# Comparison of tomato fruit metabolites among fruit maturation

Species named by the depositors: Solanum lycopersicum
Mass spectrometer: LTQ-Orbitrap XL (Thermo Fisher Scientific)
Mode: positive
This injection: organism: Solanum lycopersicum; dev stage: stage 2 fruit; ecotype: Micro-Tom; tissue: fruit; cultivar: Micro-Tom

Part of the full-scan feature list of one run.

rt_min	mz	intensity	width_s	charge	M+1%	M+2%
16.92	295.102	8.6e4	12	-	-	-
16.92	457.155	7.0e4	16	-	-	-
16.92	1228.596	5.5e4	10	1	70	-
16.95	503.191	1.8e5	11	1	26	-
16.95	679.187	4.7e4	11	-	-	-
16.98	304.248	3.1e5	22	1	19	-
16.98	287.055	2.5e5	11	1	20	-
16.98	449.108	6.7e4	11	-	-	-
17.08	1160.403	5.0e4	11	1	65	-
17.11	610.395	9.4e4	20	1	37	-
17.11	542.288	8.4e4	10	2	42	-
17.11	592.384	5.0e4	10	-	-	-
17.14	316.118	3.1e5	13	1	19	-
17.14	272.186	8.7e4	25	1	17	-
17.20	435.129	6.9e4	13	-	-	-
17.20	597.181	6.8e4	14	1	39	-
17.20	819.416	6.1e4	200	-	-	-
17.20	641.171	5.2e4	11	-	-	-
17.23	503.249	6.7e4	9	-	-	-
17.23	265.023	4.3e4	12	-	-	-
17.23	216.123	3.8e4	12	-	-	-
17.26	180.087	1.2e5	12	-	-	-
17.26	195.085	5.4e4	12	-	-	-
17.26	161.044	5.0e4	12	-	-	-
17.29	212.092	1.9e5	12	1	8	-
17.29	166.086	1.5e5	12	-	-	-
17.29	462.176	1.5e5	10	1	22	-
17.29	204.087	1.4e5	12	-	-	-
17.29	254.102	1.3e5	12	1	20	-
17.29	198.097	1.3e5	12	-	-	-
17.29	237.087	9.6e4	12	-	-	-
17.29	238.071	5.5e4	14	-	-	-
17.29	214.107	5.3e4	12	-	-	-
17.29	130.526	4.9e4	12	-	-	-
17.29	206.081	3.8e4	12	-	-	-
17.32	130.050	2.8e5	14	-	-	-
17.32	163.060	1.8e5	12	-	-	-
17.32	600.265	9.8e4	12	1	29	-
17.32	248.113	8.3e4	12	-	-	-
17.32	146.081	7.9e4	12	-	-	-
